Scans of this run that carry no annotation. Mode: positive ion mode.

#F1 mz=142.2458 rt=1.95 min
peak_mz	110.041	115.017	124.084
RA	0.07	0.17	1.00

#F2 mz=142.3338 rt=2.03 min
peak_mz	113.049	113.998
RA	0.11	1.00

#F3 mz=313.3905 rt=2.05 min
peak_mz	109.085	112.116	125.103	126.022	137.158	172.213	179.991	182.990	184.167	209.899	227.950	237.741	239.143	248.995	254.040	255.896	257.171	258.188	258.959	265.084	266.899	267.996	272.922	273.867	279.141	281.016	283.055	286.932	287.154	290.760	291.366	292.084	295.066	295.960	297.078	298.929
RA	0.40	0.23	0.54	0.21	0.58	0.38	0.17	0.34	0.20	0.39	0.37	0.18	0.27	0.24	0.78	0.29	1.00	0.31	0.19	0.23	0.24	0.17	0.25	0.17	0.32	0.54	0.36	0.21	0.25	0.60	0.16	0.29	0.34	0.27	0.83	0.45

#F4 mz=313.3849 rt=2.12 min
peak_mz	123.164	137.086	138.894	152.116	163.147	169.210	171.022	191.053	201.116	204.896	217.179	225.178	227.147	227.925	231.054	238.963	239.150	240.116	249.040	254.923	257.254	260.866	262.211	268.022	268.865	277.106	277.741	282.854	282.988	284.835	287.024	294.018	295.074	296.804	302.710	311.147
RA	0.66	0.32	0.36	0.31	0.35	0.21	0.22	0.19	0.24	0.22	0.35	0.30	0.24	1.00	0.18	0.17	0.48	0.43	0.37	0.94	0.67	0.33	0.42	0.28	0.17	0.29	0.38	0.49	0.20	0.23	0.16	0.20	0.30	0.18	0.19	0.24

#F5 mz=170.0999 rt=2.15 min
peak_mz	110.111	123.022	127.147	127.977	140.937	142.073	146.896	150.021	151.096	152.053
RA	0.06	0.38	0.36	1.00	0.46	0.04	0.33	0.28	0.37	0.42

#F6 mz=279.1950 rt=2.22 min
peak_mz	109.113	119.959	148.150	159.069	163.022	165.098	173.178	174.990	180.027	180.156	188.085	191.991	197.240	201.010	207.147	214.895	217.050	217.959	218.960	219.926	221.030	223.953	232.771	234.053	234.904	236.037	237.959	245.146	250.176	250.795	252.303	260.017	261.058	261.979	263.201	267.741
RA	0.03	0.16	0.10	0.15	0.12	0.20	0.14	0.04	0.30	0.09	0.10	0.08	0.06	0.11	0.09	0.03	0.04	0.05	0.97	0.11	0.08	0.10	0.07	0.05	0.26	0.05	0.23	0.07	0.11	0.12	0.10	0.07	1.00	0.17	0.09	0.03

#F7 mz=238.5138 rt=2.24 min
peak_mz	118.050	135.147	145.179	147.136	159.093	161.067	163.123	175.198	177.084	191.025	192.044	196.118	201.174	202.192	203.053	206.068	209.894	219.152	220.076	221.030	222.040
RA	0.08	0.04	0.05	0.05	0.05	0.09	0.06	0.03	0.03	0.12	0.11	0.03	0.50	0.05	0.02	0.54	0.04	0.50	0.03	1.00	0.05

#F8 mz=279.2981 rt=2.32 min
peak_mz	135.116	150.053	151.021	152.973	159.049	165.132	165.928	176.890	177.960	179.994	180.174	182.095	186.055	187.073	187.928	200.116	201.009	201.190	204.086	204.924	218.922	219.112	220.011	233.854	234.883	235.808	236.169	243.048	245.209	248.928	250.802	254.822	261.032	262.049	263.052	265.146
RA	0.06	0.06	0.09	0.11	0.08	0.06	0.06	0.14	0.08	0.08	0.07	0.23	0.09	0.18	0.12	0.06	0.29	0.05	0.06	0.17	0.52	0.25	0.13	0.13	0.27	0.05	0.13	0.22	0.16	0.06	0.06	0.10	1.00	0.19	0.10	0.05

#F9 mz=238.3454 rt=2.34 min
peak_mz	118.070	119.087	159.147	163.045	165.084	176.990	177.182	179.179	191.119	191.978	195.063	195.906	196.862	198.180	201.146	202.178	206.031	207.098	213.963	219.107	219.855	220.141	221.039	222.117	233.991
RA	0.20	0.08	0.02	0.10	0.04	0.02	0.03	0.06	0.08	0.10	0.09	0.02	0.04	0.03	0.45	0.03	1.00	0.07	0.04	0.43	0.09	0.05	0.89	0.02	0.02

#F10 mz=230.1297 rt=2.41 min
peak_mz	110.114	128.075	142.022	152.093	156.089	166.114	170.108	171.115	180.032	181.040	184.077	184.957	187.930	198.066	210.947	211.149	212.079
RA	0.03	0.17	0.02	0.02	0.11	0.02	1.00	0.12	0.03	0.05	0.04	0.02	0.02	0.13	0.03	0.03	0.33

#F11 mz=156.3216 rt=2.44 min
peak_mz	101.079	113.943	124.023	138.051	142.072
RA	0.13	1.00	0.52	0.17	0.05

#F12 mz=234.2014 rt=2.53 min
peak_mz	119.043	122.084	128.084	133.129	135.118	135.927	140.975	145.022	172.147	175.048	178.101	182.115	182.850	183.990	187.209	189.212	189.854	190.011	195.148	196.037	199.062	200.053	203.912	204.928	205.244	207.090	210.037	214.039	214.990	216.128	217.169	218.993
RA	0.17	0.42	0.06	0.10	0.08	0.07	0.15	0.13	0.22	0.16	0.06	0.11	0.17	0.09	0.20	0.29	1.00	0.21	0.09	0.06	0.45	0.14	0.24	0.16	0.19	0.49	0.14	0.15	0.11	0.24	0.44	0.34

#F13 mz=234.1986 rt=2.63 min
peak_mz	111.084	126.897	128.084	132.995	135.903	140.928	149.837	157.143	157.959	159.028	163.053	165.177	170.943	173.053	187.146	187.951	189.178	189.973	191.958	198.991	203.173	206.147	207.083	211.021	212.084	215.091	215.885	216.063	216.976	217.191	217.931	218.275	219.022
RA	0.17	0.11	0.29	0.23	0.70	0.12	0.12	0.18	0.66	0.15	0.41	0.13	0.65	0.28	0.36	0.29	0.24	0.81	0.13	0.14	0.17	0.26	1.00	0.11	0.13	0.44	0.59	0.16	0.62	0.63	0.14	0.19	0.19

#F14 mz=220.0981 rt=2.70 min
peak_mz	119.115	122.053	131.146	134.142	141.928	144.103	147.093	149.023	155.084	155.928	157.022	158.098	159.143	161.079	162.091	163.153	175.116	177.082	178.027	179.021	183.960	186.133	186.928	187.139	190.130	191.053	200.000	200.889	201.125	202.113	203.159
RA	0.02	0.04	0.03	0.02	0.02	0.03	0.03	0.10	0.09	0.02	0.04	0.08	0.08	0.50	0.06	0.12	0.02	0.11	0.21	0.04	0.03	0.09	0.03	0.03	0.05	0.04	0.06	0.10	0.07	1.00	0.10

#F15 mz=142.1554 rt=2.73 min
peak_mz	113.112	120.053
RA	0.49	1.00

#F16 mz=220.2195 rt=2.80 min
peak_mz	109.128	118.928	121.146	122.031	141.115	142.990	147.022	148.026	151.052	159.052	160.916	161.098	176.146	178.213	186.098	187.084	191.166	196.925	200.210	200.834	201.121	202.065
RA	0.17	0.13	0.02	0.06	0.04	0.08	0.10	0.09	0.03	0.03	0.27	0.18	0.06	0.22	0.09	0.07	0.12	0.04	0.10	0.05	0.11	1.00

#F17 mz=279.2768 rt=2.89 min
peak_mz	117.053	123.084	127.071	133.115	137.116	146.866	149.990	154.053	177.178	179.006	180.008	182.084	184.103	187.022	187.897	201.132	204.897	219.087	219.999	223.053	226.273	232.938	234.945	236.880	239.178	243.065	245.098	252.053	254.022	259.990	261.154	262.087	262.949	270.741	275.992
RA	0.08	0.07	0.12	0.08	0.21	0.10	0.12	0.09	0.12	0.29	0.19	0.08	0.22	0.34	0.12	0.14	0.30	1.00	0.38	0.07	0.16	0.26	0.27	0.08	0.14	0.13	0.18	0.10	0.08	0.12	0.23	0.40	0.26	0.19	0.14

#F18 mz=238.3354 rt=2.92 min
peak_mz	109.085	118.087	120.116	129.116	133.167	135.095	138.052	161.033	164.084	191.043	192.110	193.027	194.071	195.054	201.002	202.060	203.240	206.045	207.067	219.121	220.040	221.039	225.140
RA	0.02	0.11	0.03	0.08	0.04	0.07	0.03	0.07	0.02	0.11	0.10	0.04	0.09	0.04	0.13	0.06	0.02	1.00	0.04	0.22	0.08	0.08	0.03

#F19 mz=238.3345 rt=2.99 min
peak_mz	118.030	119.029	129.053	133.076	137.019	145.174	161.085	177.147	178.022	178.220	190.933	192.014	192.872	195.000	195.185	195.928	202.206	206.079	207.009	207.182	208.990	211.241	216.866	217.991	219.091	220.020	221.005	234.024
RA	0.17	0.05	0.02	0.04	0.06	0.03	0.02	0.03	0.06	0.02	0.08	0.12	0.03	0.06	0.03	0.03	0.06	1.00	0.08	0.04	0.03	0.07	0.05	0.03	0.27	0.15	0.11	0.04

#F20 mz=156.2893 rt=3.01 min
peak_mz	101.113	105.053	112.091	124.061	127.083	130.010	137.113	139.084
RA	0.96	1.00	0.50	0.96	0.34	0.24	0.34	0.59

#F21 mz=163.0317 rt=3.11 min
peak_mz	115.979	116.897	119.084	144.004	155.020
RA	0.36	1.00	0.82	0.87	0.44

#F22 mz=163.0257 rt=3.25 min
peak_mz	104.053	113.139	117.064	145.960
RA	0.79	0.77	1.00	0.32

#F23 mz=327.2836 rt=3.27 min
peak_mz	133.061	177.053	185.084	193.150	196.115	199.023	213.963	215.990	216.834	219.996	221.100	225.084	236.022	239.044	245.116	252.116	252.993	262.897	265.080	266.960	279.147	281.006	282.179	283.135	283.823	287.868	293.178	298.080	305.276	308.172	308.967	309.236	310.141	311.053	311.929
RA	1.00	0.24	0.02	0.03	0.03	0.05	0.06	0.03	0.03	0.03	0.12	0.04	0.02	0.14	0.05	0.03	0.04	0.02	0.03	0.05	0.02	0.05	0.03	0.21	0.04	0.02	0.03	0.02	0.09	0.04	0.04	0.09	0.04	0.05	0.03

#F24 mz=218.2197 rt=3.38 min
peak_mz	147.159	156.084	159.148	161.118	166.113	173.026	175.148	177.076	184.057	185.104	198.038	199.028	199.952	201.128
RA	0.05	0.23	0.06	0.02	0.10	0.03	0.05	0.06	1.00	0.14	0.55	0.05	0.03	0.28

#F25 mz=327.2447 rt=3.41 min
peak_mz	133.093	150.087	151.085	159.021	176.959	183.022	192.116	214.070	217.272	221.122	233.022	234.084	239.128	253.053	253.928	263.110	266.960	269.803	272.020	281.064	281.903	282.201	282.919	283.137	284.959	286.022	290.952	291.355	299.179	305.807	308.251	308.935	309.136	320.741	322.897	324.678
RA	1.00	0.24	0.22	0.14	0.15	0.15	0.14	0.10	0.16	0.12	0.21	0.13	0.45	0.11	0.40	0.24	0.31	0.16	0.14	0.11	0.17	0.38	0.22	0.37	0.19	0.14	0.56	0.20	0.10	0.10	0.79	0.10	0.19	0.10	0.12	0.13

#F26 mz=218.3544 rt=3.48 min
peak_mz	107.120	121.159	125.118	134.089	135.126	137.164	140.959	143.095	145.132	147.042	156.202	157.103	159.080	161.063	163.171	167.131	173.128	173.968	174.119	175.050	176.840	177.181	184.046	185.048	186.132	189.123	189.820	190.137	191.110	197.084	199.094	200.060	201.166
RA	0.03	0.08	0.03	0.03	0.10	0.03	0.04	0.05	0.09	0.16	0.03	0.21	0.15	0.29	0.31	0.05	0.22	0.03	0.03	0.23	0.03	0.06	0.09	1.00	0.07	0.55	0.05	0.04	0.18	0.03	0.59	0.07	1.00

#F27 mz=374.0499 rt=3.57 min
peak_mz	133.144	134.112	177.104	178.058	218.088	219.084	222.107	226.050	244.059	245.075	246.100	254.039	255.057	256.077	257.054	257.240	272.086	273.066	274.081	275.064	282.046	283.051	284.159	310.058	311.076	312.148	313.156	328.099	330.098	331.114	338.015	354.029	355.139	356.043	357.038	371.919
RA	0.10	0.08	0.05	0.03	0.10	0.03	0.03	0.06	0.19	0.22	0.03	0.31	0.58	0.53	0.09	0.02	0.04	0.16	1.00	0.18	0.09	0.03	0.03	0.22	0.08	0.07	0.03	0.06	0.60	0.11	0.11	0.10	0.07	0.66	0.16	0.03

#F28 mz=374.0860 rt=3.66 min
peak_mz	123.080	133.077	134.072	177.008	186.959	217.142	217.986	222.065	226.959	245.128	254.013	255.043	256.059	257.042	263.087	265.892	272.971	274.094	275.099	284.289	298.991	310.013	311.189	312.056	315.208	327.161	328.234	330.120	331.091	331.746	338.165	350.930	354.213	355.143	356.064	357.111
RA	0.30	0.26	0.22	0.12	0.08	0.13	0.08	0.07	0.07	0.08	0.31	0.62	0.65	0.24	0.09	0.08	0.15	0.67	0.29	0.08	0.08	0.24	0.15	0.14	0.10	0.07	0.18	0.49	0.10	0.12	0.09	0.08	0.22	0.36	1.00	0.24

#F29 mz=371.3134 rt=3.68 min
peak_mz	133.100	134.044	156.178	177.038	177.210	178.985	218.033	219.255	221.047	225.022	225.972	235.989	264.730	279.029	281.141	283.140	288.104	306.111	311.141	316.113	327.146	332.991	334.121	335.099	336.084	341.983	343.274	350.429	351.012	352.011	353.096	353.307	354.094	355.104	356.087	369.772
RA	1.00	0.10	0.16	0.65	0.11	0.08	0.20	0.23	0.12	0.08	0.08	0.11	0.08	0.08	0.08	0.38	0.09	0.14	0.08	0.10	0.44	0.20	0.11	0.14	0.31	0.19	0.09	0.09	0.08	0.25	0.50	0.09	0.10	0.23	0.27	0.20

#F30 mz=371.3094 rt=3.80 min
peak_mz	133.059	176.974	205.073	218.049	233.092	236.029	240.991	264.071	267.991	274.175	281.179	297.984	304.053	306.073	307.108	309.108	316.052	320.998	324.939	325.960	327.008	327.997	330.179	335.083	335.725	337.191	338.090	342.100	342.930	349.360	352.057	353.035	354.102	355.107	356.175	363.209
RA	0.24	0.20	0.17	0.14	0.17	0.60	0.19	0.21	0.21	0.20	0.16	0.24	0.14	0.18	1.00	0.16	0.21	0.18	0.24	0.24	0.62	0.13	0.14	0.17	0.40	0.36	0.24	0.15	0.16	0.32	0.68	0.93	0.74	0.81	0.29	0.17

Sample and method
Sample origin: Fungi
Acquired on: amaZon X
Preparation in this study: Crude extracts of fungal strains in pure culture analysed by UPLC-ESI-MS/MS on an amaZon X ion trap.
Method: UPLC-ESI-MS/MS, amaZon X
Setting: root endosphere isolate
Material: crude extract of pure fungal culture
Study: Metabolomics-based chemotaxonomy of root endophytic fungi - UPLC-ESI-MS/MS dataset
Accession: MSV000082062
